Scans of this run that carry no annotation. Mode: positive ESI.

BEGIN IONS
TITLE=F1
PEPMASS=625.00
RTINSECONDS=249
475.326 100
476.329 23
84.960 13
453.344 9
279.094 8
201.047 7
435.333 6
477.331 3
97.969 3
491.300 3
301.076 2
239.091 2
96.961 2
454.348 2
END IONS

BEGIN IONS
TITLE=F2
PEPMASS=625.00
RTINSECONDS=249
475.325 100
476.328 23
84.960 15
453.344 9
279.094 7
201.046 7
435.332 5
97.969 4
477.331 3
301.074 2
239.090 2
491.296 2
96.961 2
END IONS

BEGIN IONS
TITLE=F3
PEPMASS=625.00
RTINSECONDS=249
475.325 100
476.329 26
84.960 22
279.094 11
201.048 10
453.343 9
97.969 5
435.333 4
301.076 4
491.312 4
239.089 3
477.330 3
96.961 3
567.259 2
END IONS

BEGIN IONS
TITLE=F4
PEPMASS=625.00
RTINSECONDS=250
475.326 100
84.960 35
476.329 23
279.095 18
201.047 16
453.346 10
97.969 9
239.091 6
525.289 6
435.332 6
301.075 5
96.961 5
539.271 4
491.315 4
END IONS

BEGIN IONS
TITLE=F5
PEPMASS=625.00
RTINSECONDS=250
475.326 100
84.960 64
279.094 33
201.047 32
476.328 21
525.289 20
97.969 14
301.076 13
239.089 11
539.269 10
140.069 8
453.345 8
96.962 8
567.265 8
END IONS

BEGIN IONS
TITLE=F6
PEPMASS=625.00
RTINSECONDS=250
84.960 100
475.327 79
201.047 52
525.288 52
279.094 45
97.970 28
539.272 22
476.330 19
239.089 17
301.076 15
567.263 13
96.963 13
526.293 12
491.319 11
END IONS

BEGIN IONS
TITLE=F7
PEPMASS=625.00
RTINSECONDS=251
84.960 100
525.288 74
279.094 50
201.046 45
475.326 35
97.969 23
539.267 22
239.089 18
301.075 16
567.262 15
96.961 15
526.291 15
491.320 14
389.179 12
END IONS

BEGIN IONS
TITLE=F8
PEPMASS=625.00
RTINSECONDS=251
525.288 100
84.960 98
279.094 51
201.046 45
539.266 26
239.090 25
97.970 24
526.293 18
491.318 17
301.074 17
567.263 16
475.326 16
389.177 15
96.962 13
END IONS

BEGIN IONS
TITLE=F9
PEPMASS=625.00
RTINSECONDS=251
525.288 100
84.960 81
279.093 45
201.047 38
539.268 23
239.090 23
97.969 19
526.290 18
301.076 18
491.321 15
567.264 13
389.181 12
96.961 12
140.068 9
END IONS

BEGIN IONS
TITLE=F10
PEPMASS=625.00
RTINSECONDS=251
525.289 100
84.960 75
201.047 43
279.094 43
239.090 22
539.270 21
97.969 18
526.292 18
491.322 17
301.077 14
567.265 13
96.962 11
140.069 8
391.267 8
END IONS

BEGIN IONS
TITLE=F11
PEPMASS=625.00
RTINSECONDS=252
525.288 100
84.960 73
279.094 45
201.046 43
239.089 23
491.320 21
526.293 20
539.267 20
97.969 18
567.264 14
301.074 13
96.961 9
140.070 9
391.269 8
END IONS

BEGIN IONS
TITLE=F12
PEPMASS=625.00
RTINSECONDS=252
525.288 100
84.960 74
279.094 44
201.046 38
491.320 30
526.293 24
539.267 21
97.969 20
567.265 18
239.089 18
96.962 13
301.075 11
391.268 11
140.069 10
END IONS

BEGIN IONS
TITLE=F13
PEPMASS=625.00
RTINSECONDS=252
525.289 100
84.960 74
279.093 41
491.321 35
201.047 33
567.262 27
539.266 20
526.292 18
97.969 17
239.091 13
301.074 13
96.962 12
140.069 11
413.251 10
END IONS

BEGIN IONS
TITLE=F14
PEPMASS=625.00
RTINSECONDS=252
525.287 100
84.960 88
279.094 42
491.321 41
201.046 38
567.262 37
539.269 22
526.292 20
97.969 20
391.269 13
301.076 12
96.961 11
280.098 10
413.253 10
END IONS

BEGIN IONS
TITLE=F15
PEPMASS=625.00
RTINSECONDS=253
525.288 100
84.960 77
201.047 41
279.094 39
567.264 38
491.320 34
97.969 21
526.291 20
539.267 16
391.270 14
301.075 11
96.961 10
140.069 9
492.328 8
END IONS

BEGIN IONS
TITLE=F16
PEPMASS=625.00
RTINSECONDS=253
525.288 100
84.960 57
279.094 33
491.320 32
201.047 29
567.263 22
526.291 21
97.969 14
539.267 14
391.268 11
301.075 10
492.325 9
96.961 8
133.087 7
END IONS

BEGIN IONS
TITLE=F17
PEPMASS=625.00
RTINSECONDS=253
525.287 100
84.960 40
491.320 23
526.291 21
279.093 20
201.047 19
539.268 12
97.969 11
567.264 10
301.075 7
391.268 6
492.321 6
96.962 5
133.087 5
END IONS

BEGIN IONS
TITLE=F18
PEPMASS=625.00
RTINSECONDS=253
525.288 100
84.960 32
526.292 21
491.320 20
279.094 19
201.047 17
539.268 16
97.969 7
301.076 5
133.087 5
567.265 5
96.962 5
492.324 4
140.068 4
END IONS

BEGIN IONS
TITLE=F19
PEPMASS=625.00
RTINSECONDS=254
525.288 100
84.960 34
491.321 25
539.267 23
526.292 22
279.093 19
201.047 16
97.969 8
301.076 6
492.323 6
133.085 5
96.961 5
541.263 4
540.273 4
END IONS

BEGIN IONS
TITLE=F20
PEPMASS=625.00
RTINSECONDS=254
525.288 100
84.960 48
539.268 37
491.321 32
279.093 24
201.046 22
526.291 19
97.969 11
492.325 8
540.270 7
301.075 6
606.385 6
96.962 6
140.069 5
END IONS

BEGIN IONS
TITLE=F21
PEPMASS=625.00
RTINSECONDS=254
525.288 100
84.960 68
491.321 56
539.267 51
279.095 36
201.047 35
526.293 20
97.969 18
492.322 12
606.386 12
540.272 12
301.075 11
140.068 8
96.961 8
END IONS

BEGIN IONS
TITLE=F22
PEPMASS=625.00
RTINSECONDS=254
84.960 100
491.320 83
525.289 74
201.047 54
279.092 53
539.267 48
97.969 26
492.323 22
606.386 17
301.077 16
526.291 14
140.068 13
489.304 13
96.961 12
END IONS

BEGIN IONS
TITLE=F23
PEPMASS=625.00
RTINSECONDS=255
84.960 100
491.320 98
279.094 51
201.047 45
525.288 34
539.268 27
97.969 25
492.323 21
489.304 17
301.077 16
96.961 14
509.330 14
606.383 11
140.068 10
END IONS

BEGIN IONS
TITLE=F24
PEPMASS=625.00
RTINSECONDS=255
84.960 100
491.323 38
279.095 22
97.969 16
201.047 15
489.310 9
58.065 9
96.961 9
60.987 9
492.328 8
55.935 7
301.075 6
100.075 6
72.938 5
END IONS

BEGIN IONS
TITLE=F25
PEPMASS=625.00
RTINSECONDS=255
491.320 100
84.960 71
279.093 37
201.047 36
489.305 25
492.323 23
97.969 17
509.332 15
301.075 10
96.962 9
140.069 8
280.097 7
229.141 6
471.295 6
END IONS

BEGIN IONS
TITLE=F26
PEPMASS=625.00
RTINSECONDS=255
491.320 100
84.960 58
279.093 32
201.046 29
489.304 27
492.324 24
509.330 15
97.968 14
301.077 10
140.069 9
490.311 7
96.962 6
229.142 6
280.097 6
END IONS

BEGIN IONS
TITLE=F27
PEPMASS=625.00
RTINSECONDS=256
491.319 100
84.960 56
489.304 35
201.047 28
279.093 26
492.323 23
475.326 20
509.331 14
97.969 14
490.308 9
241.104 9
301.076 9
96.962 8
140.069 5
END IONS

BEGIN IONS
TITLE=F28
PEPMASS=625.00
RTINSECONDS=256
491.319 100
475.325 93
84.960 51
489.304 42
279.093 32
201.047 32
492.322 24
476.328 21
509.330 15
97.969 12
241.105 11
301.076 11
490.308 11
453.343 9
END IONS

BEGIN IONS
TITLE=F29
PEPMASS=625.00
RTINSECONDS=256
475.326 100
491.319 28
476.329 26
84.960 16
489.305 14
453.344 12
279.094 8
201.046 7
492.323 6
241.105 4
477.329 4
490.308 4
97.969 4
509.334 3
END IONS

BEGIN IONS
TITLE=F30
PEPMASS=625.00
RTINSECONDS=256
475.325 100
476.329 27
453.343 11
491.316 8
489.304 5
84.960 5
477.332 4
435.333 3
475.546 3
454.347 3
279.094 3
201.046 3
END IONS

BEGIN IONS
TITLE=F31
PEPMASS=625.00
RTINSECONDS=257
475.326 100
476.331 26
453.343 24
491.310 7
435.333 7
477.336 6
454.347 6
489.306 4
84.960 4
209.166 3
210.151 3
279.094 2
201.047 2
END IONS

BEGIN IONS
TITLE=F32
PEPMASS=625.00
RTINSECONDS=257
475.325 100
476.330 22
453.343 19
435.333 5
477.334 5
454.347 5
491.301 4
209.165 2
END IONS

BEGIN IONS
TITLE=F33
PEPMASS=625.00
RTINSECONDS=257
475.325 100
476.328 23
453.344 17
435.333 5
454.347 4
491.298 3
477.332 2
209.165 2
END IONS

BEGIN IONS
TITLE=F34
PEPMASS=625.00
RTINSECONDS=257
475.325 100
476.330 24
453.343 17
435.333 5
454.347 4
477.333 3
491.297 2
209.165 2
END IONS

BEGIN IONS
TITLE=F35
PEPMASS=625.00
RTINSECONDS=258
475.325 100
476.329 25
453.344 18
435.333 6
454.347 5
477.331 3
209.165 2
491.297 2
210.151 2
END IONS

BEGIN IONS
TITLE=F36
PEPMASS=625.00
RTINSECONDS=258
475.326 100
476.328 24
453.344 19
435.333 6
454.347 5
477.330 3
209.165 3
210.151 2
491.297 2
END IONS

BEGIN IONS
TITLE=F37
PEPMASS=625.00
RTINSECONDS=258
475.326 100
476.329 26
453.344 19
435.333 7
454.346 6
477.331 3
209.165 3
210.151 2
491.296 2
END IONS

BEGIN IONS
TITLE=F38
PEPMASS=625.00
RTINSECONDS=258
475.326 100
476.329 24
453.344 19
435.333 6
454.347 6
477.332 3
209.165 3
210.150 2
END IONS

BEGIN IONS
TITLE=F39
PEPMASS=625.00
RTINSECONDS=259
475.326 100
476.329 25
453.343 22
435.333 7
454.347 5
477.333 3
209.165 3
210.151 3
491.296 2
END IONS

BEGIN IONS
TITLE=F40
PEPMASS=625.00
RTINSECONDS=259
475.326 100
476.329 24
453.344 22
435.333 8
454.347 5
477.332 3
209.166 3
210.151 3
491.296 2
436.337 2
END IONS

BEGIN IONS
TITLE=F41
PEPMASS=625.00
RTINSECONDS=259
475.326 100
453.344 26
476.329 26
435.333 9
454.349 8
209.165 4
210.150 3
477.332 3
491.295 2
436.336 2
336.228 2
END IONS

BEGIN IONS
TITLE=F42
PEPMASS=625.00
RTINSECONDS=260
475.325 100
453.344 29
476.329 25
435.333 9
454.346 7
209.165 4
210.151 3
477.331 3
436.337 2
491.296 2
336.229 2
END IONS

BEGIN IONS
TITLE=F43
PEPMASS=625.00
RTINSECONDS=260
475.326 100
453.344 31
476.329 26
435.333 9
454.348 7
209.165 4
210.151 3
477.333 3
436.337 2
491.296 2
336.229 2
END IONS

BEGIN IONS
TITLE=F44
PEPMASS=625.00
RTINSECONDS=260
475.326 100
453.344 29
476.330 26
435.333 8
454.347 7
477.337 4
209.165 3
210.151 3
491.296 2
436.337 2
END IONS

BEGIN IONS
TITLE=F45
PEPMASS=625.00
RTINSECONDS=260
475.326 100
453.344 26
476.329 25
435.333 6
454.347 6
477.334 4
209.165 2
210.151 2
END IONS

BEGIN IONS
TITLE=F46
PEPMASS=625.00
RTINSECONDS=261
475.326 100
476.328 24
453.344 15
435.333 5
454.347 4
477.332 3
END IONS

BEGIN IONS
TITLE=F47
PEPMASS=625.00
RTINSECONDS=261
475.326 100
476.329 24
453.344 12
435.333 4
454.347 3
477.332 3
END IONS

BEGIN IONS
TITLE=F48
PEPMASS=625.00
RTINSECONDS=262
475.326 100
476.329 25
453.344 12
569.314 5
84.960 4
475.546 4
435.333 3
477.332 3
454.346 3
279.094 2
201.047 2
491.299 2
END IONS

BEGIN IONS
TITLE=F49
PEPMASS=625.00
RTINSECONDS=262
475.326 100
476.329 24
453.344 13
569.315 10
84.960 9
279.094 5
201.047 4
435.334 4
620.401 4
477.333 3
133.014 3
454.347 3
491.301 2
END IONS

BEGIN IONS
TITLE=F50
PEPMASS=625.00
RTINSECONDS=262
475.326 100
476.329 25
569.314 18
84.960 16
453.344 12
201.047 9
279.094 9
620.401 8
133.014 6
570.321 4
97.969 4
611.289 4
454.348 3
435.335 3
END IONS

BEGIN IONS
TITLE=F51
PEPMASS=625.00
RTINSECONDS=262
475.326 100
569.315 32
84.960 25
476.329 24
453.344 14
279.094 14
620.400 13
201.046 13
133.014 12
359.169 7
611.290 7
570.318 7
97.969 6
583.295 5
END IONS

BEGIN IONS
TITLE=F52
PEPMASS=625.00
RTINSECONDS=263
475.326 100
569.314 61
84.960 35
476.329 24
279.093 21
133.014 21
620.401 20
201.046 19
570.318 15
359.167 14
453.344 12
611.286 11
97.969 10
583.292 8
END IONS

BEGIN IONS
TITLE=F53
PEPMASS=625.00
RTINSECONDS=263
569.315 100
475.326 93
84.960 41
133.014 29
570.318 25
279.094 24
620.401 24
201.047 24
476.329 20
359.168 18
611.287 13
97.968 10
453.344 10
583.295 9
END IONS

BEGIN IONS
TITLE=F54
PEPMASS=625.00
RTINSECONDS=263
569.315 100
475.326 60
84.960 34
133.014 31
620.400 26
279.094 23
570.317 21
201.047 19
359.169 15
476.329 14
583.294 14
97.970 9
611.291 8
453.344 8
END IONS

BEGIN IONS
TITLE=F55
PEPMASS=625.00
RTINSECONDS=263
569.315 100
475.326 55
620.400 44
133.014 41
84.960 40
279.094 23
570.318 23
201.047 21
583.293 21
476.329 13
621.402 12
359.168 11
97.969 9
149.045 7
END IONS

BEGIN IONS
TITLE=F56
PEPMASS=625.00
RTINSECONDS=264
569.314 100
620.398 92
133.014 69
475.325 64
84.960 52
583.293 36
201.046 34
279.093 33
621.401 26
570.317 18
476.328 14
97.969 13
301.077 11
227.061 11
END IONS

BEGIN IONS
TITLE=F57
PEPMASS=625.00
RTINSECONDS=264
620.400 100
133.014 64
475.326 55
569.315 54
84.960 49
621.404 32
583.294 29
279.094 28
201.048 27
97.969 12
570.320 12
476.328 12
227.060 10
115.003 8
END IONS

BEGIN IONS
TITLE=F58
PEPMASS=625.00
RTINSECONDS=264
620.399 100
133.014 66
84.960 52
475.326 46
621.403 33
279.094 30
569.315 29
201.047 25
583.295 21
97.969 15
227.060 13
115.004 10
476.330 10
301.075 8
END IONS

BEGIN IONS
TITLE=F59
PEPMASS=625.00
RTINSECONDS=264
620.400 100
84.960 66
133.014 65
475.326 50
279.094 34
201.047 32
621.402 29
227.060 17
569.314 16
583.296 16
97.969 13
115.004 13
476.330 12
301.075 10
END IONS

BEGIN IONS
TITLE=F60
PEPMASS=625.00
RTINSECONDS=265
620.400 100
84.960 85
133.014 70
475.326 66
279.094 49
201.047 44
621.403 27
227.060 25
97.969 20
301.077 16
476.329 15
209.048 13
140.068 13
96.961 10
END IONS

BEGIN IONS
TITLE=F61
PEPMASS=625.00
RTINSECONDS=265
84.960 100
620.401 71
475.326 69
133.013 59
201.047 57
279.093 54
227.060 34
97.969 24
621.403 21
301.077 17
140.068 16
209.048 16
476.328 15
96.962 13
END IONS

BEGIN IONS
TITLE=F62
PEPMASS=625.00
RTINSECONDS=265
84.960 100
201.048 59
279.095 59
475.326 55
227.059 42
620.400 39
133.014 35
97.970 27
301.076 21
209.049 21
476.331 16
140.069 14
621.403 12
96.962 11
END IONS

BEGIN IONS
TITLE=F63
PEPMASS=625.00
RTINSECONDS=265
84.960 100
475.326 66
279.093 62
201.047 58
227.059 56
209.049 26
133.013 22
97.969 22
620.401 19
301.076 19
140.069 17
273.169 14
96.961 13
317.160 11
END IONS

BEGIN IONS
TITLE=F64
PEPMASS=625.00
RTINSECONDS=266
84.960 100
227.059 66
279.094 58
201.047 57
475.326 43
209.048 28
97.969 26
140.069 17
133.014 15
301.075 15
273.168 15
96.961 14
225.021 12
350.242 10
END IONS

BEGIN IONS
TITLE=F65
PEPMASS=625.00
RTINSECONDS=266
84.960 100
279.094 66
201.046 60
227.060 53
475.326 45
97.969 28
209.048 25
301.076 21
140.069 18
273.168 16
96.962 14
280.098 12
139.008 11
133.014 11
END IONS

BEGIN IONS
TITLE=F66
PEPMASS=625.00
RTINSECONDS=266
84.960 100
279.094 73
201.046 59
475.326 44
227.059 42
97.969 31
209.049 24
301.076 21
273.169 20
140.069 17
280.098 12
96.961 12
100.076 10
229.141 9
END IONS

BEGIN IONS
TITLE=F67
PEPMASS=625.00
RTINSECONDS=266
84.960 100
279.095 60
201.047 59
475.326 38
97.969 27
227.059 22
273.169 20
140.068 16
301.076 16
209.050 13
96.961 12
116.978 10
100.076 10
229.140 9
END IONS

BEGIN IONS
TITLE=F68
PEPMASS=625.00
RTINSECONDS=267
84.960 100
279.093 59
201.046 54
475.324 33
97.970 26
301.077 17
227.061 15
273.167 15
140.069 15
96.962 12
100.076 12
229.142 10
280.096 10
209.048 10
END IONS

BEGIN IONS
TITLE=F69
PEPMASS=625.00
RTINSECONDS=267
84.960 100
279.093 63
201.047 60
475.326 30
97.969 26
301.075 22
527.282 19
273.168 15
140.069 13
96.961 12
280.098 11
229.142 9
100.076 9
227.060 9
END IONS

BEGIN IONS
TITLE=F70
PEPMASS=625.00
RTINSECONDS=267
84.960 100
279.094 52
201.047 46
97.969 29
475.325 28
527.281 24
301.076 15
273.169 12
140.069 11
229.142 11
100.077 11
96.961 10
280.097 9
476.333 7
END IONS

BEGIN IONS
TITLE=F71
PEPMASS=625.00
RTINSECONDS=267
84.960 100
279.094 57
201.047 50
97.969 29
527.283 28
475.325 26
301.075 17
96.962 15
273.168 14
140.068 12
100.076 11
588.409 11
98.963 10
280.097 9
END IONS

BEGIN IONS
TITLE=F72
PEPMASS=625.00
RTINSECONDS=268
84.960 100
279.094 55
201.046 54
97.969 29
588.411 27
475.326 25
527.283 16
301.076 15
96.961 13
100.077 11
280.099 11
140.069 10
273.165 10
229.139 10
END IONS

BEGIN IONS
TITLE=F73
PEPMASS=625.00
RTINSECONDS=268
84.960 100
279.095 53
201.047 52
588.410 41
97.969 27
475.327 23
273.168 17
301.075 15
140.068 13
589.412 12
96.961 12
527.284 10
229.141 8
100.077 8
END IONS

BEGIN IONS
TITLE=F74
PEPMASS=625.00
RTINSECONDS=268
84.960 100
588.408 60
279.094 55
201.047 48
97.969 29
273.167 22
475.325 22
301.077 18
589.413 18
96.961 13
140.069 13
229.142 11
479.246 8
100.074 8
END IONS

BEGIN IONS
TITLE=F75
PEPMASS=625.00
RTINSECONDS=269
84.960 100
588.410 94
279.094 68
201.046 57
273.168 30
589.413 27
97.969 26
475.328 19
301.076 16
96.962 13
280.097 12
140.069 11
229.142 9
98.963 9
END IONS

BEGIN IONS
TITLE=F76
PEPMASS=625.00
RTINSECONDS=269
588.410 100
84.960 87
279.094 44
201.047 43
273.168 42
589.413 28
97.969 28
475.327 17
301.077 16
96.962 13
140.069 11
229.140 9
342.190 9
100.075 9
END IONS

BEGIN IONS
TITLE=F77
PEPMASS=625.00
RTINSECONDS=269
588.409 100
84.960 81
201.047 46
279.094 45
273.168 39
589.414 31
97.969 21
301.075 15
475.327 14
140.069 10
613.337 10
566.429 9
96.962 8
229.140 8
END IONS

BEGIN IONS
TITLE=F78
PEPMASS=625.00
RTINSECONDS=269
588.409 100
84.960 75
201.047 38
273.168 38
279.094 36
589.412 30
97.969 19
613.341 15
475.326 11
301.076 10
96.962 9
566.429 9
229.142 8
342.191 7
END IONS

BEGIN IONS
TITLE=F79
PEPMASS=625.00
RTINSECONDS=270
588.410 100
84.960 57
201.046 31
279.094 31
273.168 29
589.413 27
613.341 21
97.969 16
301.074 8
475.325 8
96.962 7
229.143 7
566.428 7
614.345 6
END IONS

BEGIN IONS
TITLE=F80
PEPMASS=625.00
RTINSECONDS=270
588.409 100
84.960 44
589.413 34
273.168 27
613.342 26
201.047 25
279.094 24
97.969 12
475.327 8
566.426 7
614.345 7
301.075 7
229.141 6
96.961 6
END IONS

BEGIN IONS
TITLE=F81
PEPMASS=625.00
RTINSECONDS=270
588.409 100
84.960 34
589.412 33
613.341 24
279.094 23
201.046 22
273.167 21
97.969 10
566.426 9
229.142 7
301.076 7
475.327 6
614.345 6
96.961 5
END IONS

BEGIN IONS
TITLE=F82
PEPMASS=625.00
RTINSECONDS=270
588.410 100
84.960 33
589.412 29
613.341 24
273.168 22
201.047 20
279.094 17
566.430 10
97.969 9
614.343 7
301.076 6
229.142 6
475.330 5
590.414 5
END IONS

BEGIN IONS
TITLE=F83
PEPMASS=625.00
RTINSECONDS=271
588.410 100
84.960 34
589.412 30
613.341 29
201.047 25
273.168 23
279.095 20
566.428 10
97.968 9
229.142 8
301.076 6
614.343 6
590.419 5
96.961 5
END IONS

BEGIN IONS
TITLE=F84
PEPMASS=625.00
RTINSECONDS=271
588.410 100
84.960 47
613.341 39
273.168 31
201.047 31
589.414 28
279.095 26
97.969 11
229.141 10
614.345 10
566.427 9
301.078 8
96.962 7
475.325 6
END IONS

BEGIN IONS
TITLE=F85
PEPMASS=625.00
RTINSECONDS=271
588.409 100
84.960 63
613.341 53
273.168 43
279.094 38
201.047 37
589.413 32
229.141 18
97.969 18
614.344 13
301.077 10
566.428 8
475.325 7
140.068 7
END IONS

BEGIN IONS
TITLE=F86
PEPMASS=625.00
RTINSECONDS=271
613.341 100
588.410 99
84.960 96
273.168 69
201.047 68
279.094 56
589.411 31
229.142 27
614.343 27
97.969 25
301.075 14
96.962 13
475.328 13
280.097 10
END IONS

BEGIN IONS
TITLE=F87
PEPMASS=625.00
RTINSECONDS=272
613.341 100
84.960 73
273.167 50
201.047 46
588.411 41
279.094 39
614.345 24
97.969 19
229.141 19
589.412 13
301.077 12
141.010 10
140.069 10
475.326 10
END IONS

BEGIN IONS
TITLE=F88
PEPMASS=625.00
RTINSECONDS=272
613.341 100
84.960 55
201.047 38
273.168 38
279.094 31
614.345 24
588.411 16
97.969 14
229.141 14
301.076 10
141.011 8
96.962 7
475.327 7
140.069 6
END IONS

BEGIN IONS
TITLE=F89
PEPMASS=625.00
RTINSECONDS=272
613.341 100
84.960 47
273.168 33
201.047 33
279.093 25
614.345 24
97.969 12
229.142 11
301.077 9
141.011 7
96.961 6
588.412 6
475.328 6
140.068 5
END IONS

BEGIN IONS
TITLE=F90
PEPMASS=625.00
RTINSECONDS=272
613.340 100
84.960 53
201.047 41
273.168 33
279.093 32
614.343 22
97.969 14
229.142 14
301.075 9
141.010 7
475.327 7
140.068 7
96.962 6
98.964 6
END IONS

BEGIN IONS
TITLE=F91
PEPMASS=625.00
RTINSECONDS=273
613.341 100
84.960 78
201.047 54
279.094 40
273.168 34
614.345 24
97.969 23
229.142 20
301.075 13
141.011 12
475.327 10
140.069 9
219.056 8
96.962 8
END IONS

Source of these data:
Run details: run type: blank; method: UPLC T3 column, positive mode, Q-TOF DIA
Title: CoverCrop RootExudates LCMS/MS DIA
Tags: cover crops, root exudates
